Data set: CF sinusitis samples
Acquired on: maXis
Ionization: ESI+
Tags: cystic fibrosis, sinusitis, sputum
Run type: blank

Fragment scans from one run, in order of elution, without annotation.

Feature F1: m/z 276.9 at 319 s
100.0 ... 72 / 107.1 ... 41 / 126.5 ... 39 /
134.9 ... 80 / 153.0 ... 84 / 162.9 ... 36 /
181.0 ... 38 / 185.9 ... 36 / 192.9 ... 34 /
194.0 ... 37 / 194.9 ... 57 / 196.9 ... 78 /
198.9 ... 39 / 209.9 ... 36 / 213.9 ... 36 /
216.9 ... 34 / 219.9 ... 34 / 221.0 ... 34 /
230.9 ... 100 / 231.9 ... 35 / 235.0 ... 45 /
236.0 ... 39 / 242.0 ... 37 / 250.4 ... 46 /
251.4 ... 74 / 251.9 ... 36 / 260.9 ... 70 /
261.4 ... 39

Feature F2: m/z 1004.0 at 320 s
129.1 ... 15 / 135.0 ... 23 / 169.1 ... 24 /
186.1 ... 29 / 196.1 ... 20 / 256.1 ... 26 /
331.2 ... 15 / 422.2 ... 20 / 501.3 ... 16 /
654.4 ... 18 / 657.9 ... 22 / 709.2 ... 23 /
768.4 ... 21 / 799.7 ... 24 / 818.7 ... 16 /
826.7 ... 20 / 838.6 ... 13 / 842.6 ... 16 /
856.6 ... 18 / 864.7 ... 18 / 875.3 ... 21 /
907.6 ... 23 / 907.7 ... 15 / 914.6 ... 20 /
944.0 ... 100 / 945.0 ... 27 / 945.0 ... 31 /
946.8 ... 17

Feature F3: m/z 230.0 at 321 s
98.0 ... 35 / 116.9 ... 44 / 119.0 ... 51 /
120.1 ... 38 / 123.0 ... 47 / 127.0 ... 43 /
129.0 ... 44 / 132.0 ... 26 / 132.9 ... 34 /
133.0 ... 50 / 134.0 ... 70 / 134.9 ... 63 /
143.0 ... 52 / 150.9 ... 32 / 159.0 ... 30 /
170.9 ... 54 / 174.9 ... 35 / 180.0 ... 44 /
186.9 ... 42 / 191.9 ... 49 / 194.9 ... 100 /
196.9 ... 40 / 198.9 ... 25 / 199.1 ... 46 /
200.9 ... 83 / 205.9 ... 38 / 212.9 ... 33 /
214.1 ... 37

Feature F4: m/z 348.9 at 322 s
100.0 ... 42 / 203.9 ... 100 / 230.0 ... 47 /
232.9 ... 46 / 234.9 ... 44 / 248.9 ... 50 /
251.8 ... 43 / 254.9 ... 59 / 255.1 ... 49 /
257.0 ... 43 / 264.9 ... 40 / 276.9 ... 41 /
282.4 ... 43 / 284.4 ... 49 / 286.9 ... 44 /
290.9 ... 55 / 291.4 ... 56 / 291.9 ... 50 /
295.9 ... 40 / 306.9 ... 52 / 313.9 ... 56 /
319.9 ... 51 / 321.0 ... 39 / 321.4 ... 63 /
329.2 ... 61 / 329.9 ... 48 / 336.4 ... 51 /
349.2 ... 90

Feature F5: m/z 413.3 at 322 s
123.1 ... 25 / 140.1 ... 22 / 163.1 ... 19 /
208.1 ... 23 / 228.0 ... 22 / 260.9 ... 25 /
274.0 ... 27 / 274.9 ... 22 / 289.9 ... 24 /
299.9 ... 23 / 302.2 ... 23 / 310.9 ... 22 /
310.9 ... 33 / 311.9 ... 29 / 319.9 ... 24 /
320.9 ... 21 / 331.9 ... 24 / 334.9 ... 30 /
336.9 ... 24 / 338.9 ... 44 / 342.9 ... 24 /
352.9 ... 33 / 353.9 ... 46 / 354.2 ... 26 /
354.9 ... 20 / 368.9 ... 42 / 369.1 ... 20 /
370.9 ... 100

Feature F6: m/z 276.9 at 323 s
134.9 ... 100 / 153.0 ... 73 / 153.9 ... 35 /
161.0 ... 36 / 162.9 ... 36 / 171.0 ... 49 /
175.9 ... 32 / 179.0 ... 43 / 183.1 ... 41 /
190.9 ... 36 / 193.9 ... 36 / 194.9 ... 34 /
196.9 ... 31 / 200.9 ... 40 / 201.9 ... 38 /
203.9 ... 41 / 206.4 ... 41 / 214.9 ... 35 /
218.9 ... 34 / 220.9 ... 34 / 229.1 ... 31 /
230.9 ... 41 / 237.0 ... 49 / 242.0 ... 38 /
244.9 ... 32 / 253.4 ... 41 / 263.4 ... 46 /
268.9 ... 33

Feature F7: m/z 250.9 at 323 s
118.0 ... 32 / 123.1 ... 34 / 129.0 ... 34 /
139.0 ... 29 / 144.9 ... 31 / 148.1 ... 36 /
153.0 ... 43 / 155.0 ... 30 / 166.0 ... 34 /
166.9 ... 38 / 169.6 ... 31 / 183.9 ... 33 /
191.9 ... 37 / 192.4 ... 33 / 192.9 ... 35 /
194.0 ... 30 / 199.9 ... 41 / 201.0 ... 100 /
201.5 ... 38 / 204.5 ... 42 / 207.0 ... 28 /
212.0 ... 29 / 212.9 ... 31 / 216.0 ... 43 /
216.9 ... 44 / 234.9 ... 77 / 239.9 ... 36 /
244.0 ... 39

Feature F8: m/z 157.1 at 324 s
89.0 ... 43 / 98.0 ... 48 / 98.5 ... 38 /
107.0 ... 78 / 107.0 ... 53 / 108.0 ... 39 /
110.0 ... 45 / 113.0 ... 43 / 116.0 ... 48 /
116.9 ... 73 / 117.0 ... 40 / 117.0 ... 39 /
121.1 ... 40 / 124.9 ... 45 / 125.0 ... 50 /
126.0 ... 64 / 127.0 ... 39 / 134.0 ... 100 /
134.9 ... 64 / 135.0 ... 40 / 136.0 ... 33 /
138.9 ... 39 / 141.0 ... 39 / 142.1 ... 39 /
143.0 ... 35 / 143.5 ... 44 / 150.9 ... 40 /
157.0 ... 85

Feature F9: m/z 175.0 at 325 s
99.0 ... 10 / 106.1 ... 40 / 107.1 ... 37 /
111.0 ... 47 / 116.0 ... 39 / 116.9 ... 10 /
119.9 ... 41 / 120.9 ... 39 / 122.9 ... 49 /
132.0 ... 22 / 134.0 ... 41 / 139.0 ... 100 /
140.0 ... 35 / 140.9 ... 33 / 141.0 ... 45 /
143.0 ... 36 / 146.0 ... 46 / 147.4 ... 52 /
151.0 ... 30 / 153.0 ... 34 / 157.0 ... 57 /
157.5 ... 8 / 159.0 ... 48 / 160.1 ... 50 /
163.0 ... 62 / 175.0 ... 74

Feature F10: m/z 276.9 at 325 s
100.0 ... 52 / 116.9 ... 44 / 130.0 ... 53 /
134.9 ... 100 / 153.0 ... 47 / 171.0 ... 69 /
182.9 ... 52 / 184.9 ... 82 / 185.9 ... 47 /
186.9 ... 44 / 199.9 ... 44 / 201.9 ... 62 /
202.9 ... 47 / 211.1 ... 55 / 211.9 ... 42 /
212.9 ... 97 / 213.0 ... 44 / 215.9 ... 41 /
220.9 ... 42 / 222.9 ... 41 / 224.4 ... 45 /
225.9 ... 47 / 234.9 ... 62 / 248.9 ... 39 /
253.4 ... 47 / 254.0 ... 55 / 254.9 ... 44 /
260.0 ... 41

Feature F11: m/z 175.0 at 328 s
88.9 ... 25 / 107.0 ... 23 / 116.4 ... 8 /
116.9 ... 100 / 117.0 ... 26 / 117.4 ... 8 /
118.9 ... 20 / 121.0 ... 20 / 121.3 ... 7 /
124.2 ... 7 / 125.0 ... 26 / 134.9 ... 23 /
136.6 ... 8 / 136.9 ... 17 / 139.0 ... 35 /
140.0 ... 27 / 140.0 ... 10 / 140.9 ... 25 /
141.0 ... 22 / 141.8 ... 15 / 143.5 ... 11 /
153.0 ... 25 / 157.0 ... 67 / 158.0 ... 20 /
159.0 ... 34 / 163.0 ... 24 / 168.9 ... 28 /
175.0 ... 16

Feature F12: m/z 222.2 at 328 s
96.9 ... 25 / 98.0 ... 28 / 116.9 ... 34 /
120.0 ... 29 / 123.0 ... 91 / 134.0 ... 31 /
134.9 ... 67 / 141.0 ... 62 / 143.0 ... 28 /
143.4 ... 23 / 151.0 ... 39 / 153.0 ... 26 /
155.0 ... 30 / 157.4 ... 29 / 159.0 ... 100 /
160.0 ... 27 / 163.9 ... 39 / 167.1 ... 25 /
171.1 ... 32 / 175.0 ... 23 / 177.0 ... 40 /
178.0 ... 24 / 186.5 ... 30 / 193.9 ... 31 /
194.5 ... 38 / 195.0 ... 31 / 201.0 ... 25 /
209.4 ... 25

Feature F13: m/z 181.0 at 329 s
94.0 ... 7 / 98.0 ... 23 / 102.0 ... 58 /
109.9 ... 34 / 111.7 ... 4 / 116.9 ... 100 /
120.9 ... 34 / 121.0 ... 35 / 122.9 ... 29 /
122.9 ... 57 / 130.9 ... 5 / 133.0 ... 37 /
134.9 ... 41 / 135.0 ... 19 / 136.9 ... 20 /
137.0 ... 25 / 141.0 ... 38 / 159.0 ... 43 /
160.0 ... 25 / 160.0 ... 27 / 162.9 ... 32 /
171.0 ... 30 / 174.0 ... 26 / 175.0 ... 37 /
177.0 ... 35 / 179.4 ... 22

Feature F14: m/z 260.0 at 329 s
115.9 ... 32 / 140.0 ... 35 / 153.0 ... 35 /
164.9 ... 32 / 179.0 ... 31 / 191.9 ... 31 /
194.0 ... 33 / 194.9 ... 27 / 198.9 ... 71 /
199.0 ... 29 / 200.9 ... 96 / 201.9 ... 34 /
210.8 ... 29 / 213.9 ... 24 / 216.9 ... 27 /
218.9 ... 85 / 219.9 ... 30 / 221.9 ... 29 /
222.9 ... 29 / 223.9 ... 26 / 231.0 ... 25 /
234.9 ... 39 / 236.9 ... 31 / 237.0 ... 100 /
237.9 ... 25 / 238.9 ... 23 / 253.0 ... 47 /
255.0 ... 29

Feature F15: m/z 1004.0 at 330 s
70.6 ... 18 / 138.1 ... 15 / 202.1 ... 27 /
210.1 ... 21 / 242.4 ... 21 / 314.1 ... 36 /
470.2 ... 29 / 578.8 ... 27 / 589.3 ... 24 /
700.7 ... 4 / 771.1 ... 25 / 805.2 ... 19 /
807.1 ... 24 / 823.7 ... 10 / 874.7 ... 20 /
875.2 ... 22 / 892.6 ... 36 / 902.6 ... 18 /
932.6 ... 14 / 939.5 ... 30 / 944.0 ... 100 /
944.1 ... 10 / 945.0 ... 22

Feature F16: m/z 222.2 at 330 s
95.1 ... 15 / 101.9 ... 28 / 116.9 ... 29 /
118.9 ... 21 / 121.0 ... 57 / 122.9 ... 27 /
134.9 ... 37 / 135.0 ... 21 / 139.0 ... 16 /
141.0 ... 100 / 142.0 ... 21 / 143.1 ... 21 /
147.1 ... 21 / 147.9 ... 18 / 151.0 ... 23 /
153.0 ... 19 / 155.0 ... 21 / 156.4 ... 28 /
157.0 ... 20 / 159.0 ... 63 / 163.0 ... 23 /
171.0 ... 17 / 177.0 ... 64 / 179.0 ... 21 /
182.9 ... 24 / 189.0 ... 25 / 197.1 ... 27 /
201.0 ... 18

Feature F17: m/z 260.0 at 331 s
125.0 ... 21 / 155.4 ... 18 / 164.9 ... 22 /
165.1 ... 23 / 173.9 ... 18 / 175.0 ... 19 /
177.0 ... 24 / 182.9 ... 21 / 194.9 ... 21 /
198.9 ... 93 / 199.9 ... 47 / 200.0 ... 26 /
200.9 ... 54 / 205.1 ... 21 / 212.0 ... 24 /
212.9 ... 21 / 213.5 ... 19 / 216.1 ... 18 /
216.9 ... 56 / 217.4 ... 20 / 217.9 ... 21 /
218.9 ... 90 / 221.9 ... 23 / 235.0 ... 60 /
236.9 ... 100 / 237.9 ... 23 / 248.9 ... 18 /
251.9 ... 19

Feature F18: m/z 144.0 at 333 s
98.0 ... 15 / 98.0 ... 37 / 102.0 ... 32 /
104.0 ... 39 / 104.0 ... 50 / 116.0 ... 32 /
116.9 ... 57 / 118.9 ... 47 / 120.9 ... 100 /
125.0 ... 47 / 134.0 ... 57 / 134.9 ... 80 /
135.0 ... 52

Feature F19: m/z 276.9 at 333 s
105.0 ... 34 / 132.9 ... 40 / 134.9 ... 80 /
153.0 ... 100 / 162.9 ... 34 / 180.9 ... 39 /
185.9 ... 46 / 186.9 ... 37 / 187.1 ... 33 /
200.9 ... 67 / 203.9 ... 47 / 204.9 ... 44 /
207.9 ... 34 / 212.9 ... 33 / 216.9 ... 36 /
218.9 ... 34 / 226.0 ... 40 / 228.9 ... 42 /
230.9 ... 44 / 233.9 ... 38 / 236.9 ... 36 /
238.0 ... 35 / 239.9 ... 39 / 240.7 ... 37 /
240.9 ... 45 / 253.4 ... 34 / 260.9 ... 44 /
277.2 ... 35

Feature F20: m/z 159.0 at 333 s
89.0 ... 50 / 101.9 ... 36 / 107.0 ... 31 /
108.0 ... 48 / 116.9 ... 37 / 120.9 ... 33 /
121.0 ... 50 / 123.0 ... 38 / 125.0 ... 41 /
134.0 ... 31 / 134.9 ... 31 / 135.7 ... 16 /
137.0 ... 28 / 137.4 ... 18 / 138.5 ... 16 /
139.0 ... 29 / 140.0 ... 50 / 143.0 ... 100 /
143.5 ... 27 / 145.3 ... 37 / 153.0 ... 29 /
157.0 ... 33

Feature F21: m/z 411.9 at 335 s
176.2 ... 28 / 246.9 ... 32 / 256.9 ... 61 /
276.9 ... 32 / 278.4 ... 33 / 287.9 ... 38 /
296.9 ... 27 / 306.9 ... 29 / 313.4 ... 47 /
314.9 ... 30 / 314.9 ... 38 / 315.0 ... 29 /
316.8 ... 56 / 318.9 ... 32 / 321.1 ... 31 /
328.9 ... 30 / 334.9 ... 66 / 335.9 ... 44 /
336.4 ... 38 / 336.9 ... 29 / 337.9 ... 37 /
346.4 ... 37 / 350.9 ... 27 / 352.9 ... 73 /
354.9 ... 34 / 359.9 ... 38 / 368.9 ... 100 /
370.9 ... 58

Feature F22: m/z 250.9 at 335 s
107.1 ... 45 / 115.0 ... 42 / 121.0 ... 38 /
132.9 ... 47 / 155.9 ... 50 / 157.0 ... 58 /
160.1 ... 50 / 164.9 ... 49 / 173.9 ... 52 /
183.4 ... 50 / 184.0 ... 47 / 188.0 ... 44 /
189.0 ... 40 / 191.9 ... 100 / 194.9 ... 45 /
200.9 ... 68 / 201.5 ... 55 / 203.9 ... 36 /
203.9 ... 47 / 212.0 ... 59 / 216.9 ... 69 /
219.9 ... 50 / 220.9 ... 51 / 232.9 ... 74 /
234.9 ... 77 / 239.9 ... 37 / 248.9 ... 52 /
251.0 ... 39

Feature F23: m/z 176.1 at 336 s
92.9 ... 22 / 93.0 ... 17 / 98.0 ... 16 /
116.9 ... 14 / 117.0 ... 19 / 118.0 ... 15 /
121.0 ... 81 / 121.1 ... 15 / 125.9 ... 19 /
126.0 ... 17 / 134.1 ... 17 / 134.9 ... 15 /
139.0 ... 34 / 141.0 ... 17 / 142.0 ... 15 /
144.0 ... 15 / 147.0 ... 18 / 149.1 ... 100 /
153.5 ... 21 / 156.0 ... 21 / 156.9 ... 21 /
157.0 ... 35 / 158.0 ... 16 / 159.0 ... 29 /
159.0 ... 18 / 161.6 ... 20 / 167.0 ... 16 /
176.0 ... 17

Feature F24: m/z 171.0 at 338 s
91.0 ... 81 / 98.0 ... 44 / 113.2 ... 5 /
116.9 ... 50 / 118.9 ... 40 / 121.0 ... 51 /
134.0 ... 55 / 134.9 ... 100 / 138.9 ... 57 /
144.0 ... 57 / 149.0 ... 44 / 152.9 ... 23 /
153.0 ... 60 / 155.0 ... 39 / 157.0 ... 50 /
157.1 ... 46 / 159.0 ... 37 / 163.0 ... 40 /
171.0 ... 43

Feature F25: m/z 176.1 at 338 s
93.0 ... 49 / 99.0 ... 42 / 116.9 ... 47 /
119.0 ... 49 / 121.0 ... 45 / 121.0 ... 92 /
123.0 ... 100 / 125.0 ... 38 / 127.9 ... 48 /
133.0 ... 38 / 134.0 ... 57 / 134.9 ... 76 /
136.5 ... 50 / 136.9 ... 60 / 139.0 ... 83 /
140.9 ... 49 / 142.0 ... 39 / 144.0 ... 49 /
157.0 ... 92 / 157.1 ... 53 / 158.0 ... 52 /
159.0 ... 39 / 159.1 ... 35 / 160.1 ... 59 /
162.0 ... 53 / 163.0 ... 67 / 163.6 ... 44 /
171.0 ... 47

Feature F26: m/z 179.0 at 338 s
91.0 ... 40 / 91.1 ... 36 / 93.1 ... 43 /
102.0 ... 42 / 116.9 ... 30 / 118.9 ... 28 /
121.0 ... 100 / 130.0 ... 21 / 132.0 ... 27 /
136.9 ... 18 / 139.0 ... 30 / 141.0 ... 43 /
142.0 ... 42 / 149.1 ... 39 / 150.1 ... 42 /
153.0 ... 28 / 159.0 ... 40 / 161.0 ... 36 /
167.9 ... 35 / 171.0 ... 37 / 177.0 ... 35 /
178.9 ... 19

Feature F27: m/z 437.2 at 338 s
129.1 ... 21 / 192.9 ... 19 / 247.1 ... 17 /
262.9 ... 15 / 278.9 ... 18 / 287.0 ... 18 /
297.9 ... 17 / 311.4 ... 23 / 311.9 ... 22 /
312.9 ... 16 / 318.8 ... 25 / 319.4 ... 15 /
324.8 ... 23 / 330.8 ... 14 / 331.8 ... 29 /
342.9 ... 26 / 346.1 ... 16 / 347.9 ... 15 /
351.0 ... 22 / 356.8 ... 17 / 356.9 ... 18 /
362.0 ... 16 / 366.9 ... 17 / 367.3 ... 20 /
372.8 ... 17 / 383.9 ... 17 / 418.9 ... 22 /
437.2 ... 100

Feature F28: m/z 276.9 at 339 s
111.1 ... 43 / 116.9 ... 58 / 118.0 ... 43 /
134.9 ... 46 / 144.9 ... 47 / 161.0 ... 49 /
162.0 ... 45 / 163.9 ... 52 / 169.1 ... 55 /
171.0 ... 91 / 177.9 ... 48 / 178.9 ... 54 /
180.0 ... 42 / 181.0 ... 47 / 185.9 ... 59 /
195.9 ... 48 / 198.9 ... 73 / 201.9 ... 62 /
207.9 ... 68 / 212.9 ... 85 / 216.9 ... 84 /
230.9 ... 100 / 251.9 ... 65 / 252.9 ... 55 /
255.0 ... 49 / 260.9 ... 51 / 261.9 ... 55 /
262.9 ... 47

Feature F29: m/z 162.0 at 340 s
89.0 ... 50 / 98.5 ... 47 / 102.0 ... 63 /
102.4 ... 20 / 104.0 ... 43 / 104.0 ... 40 /
107.1 ... 54 / 109.1 ... 48 / 116.0 ... 100 /
116.9 ... 62 / 119.4 ... 46 / 122.0 ... 39 /
125.0 ... 45 / 127.9 ... 55 / 131.1 ... 49 /
134.0 ... 47 / 134.1 ... 40 / 134.9 ... 42 /
135.1 ... 32 / 135.9 ... 20 / 139.0 ... 43 /
143.0 ... 83 / 145.1 ... 37 / 146.1 ... 45

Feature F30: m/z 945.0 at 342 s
119.1 ... 61 / 135.0 ... 58 / 155.8 ... 35 /
185.1 ... 65 / 235.8 ... 100 / 360.1 ... 39 /
383.2 ... 67 / 435.2 ... 31 / 498.8 ... 67 /
501.2 ... 73 / 658.8 ... 57 / 669.0 ... 75 /
721.7 ... 57 / 727.1 ... 88 / 741.8 ... 39 /
747.7 ... 44 / 759.7 ... 44 / 782.1 ... 70 /
788.7 ... 47 / 794.7 ... 61 / 798.7 ... 51 /
799.7 ... 44 / 843.0 ... 39 / 845.7 ... 69 /
860.7 ... 44 / 878.7 ... 43 / 939.6 ... 77 /
945.0 ... 74
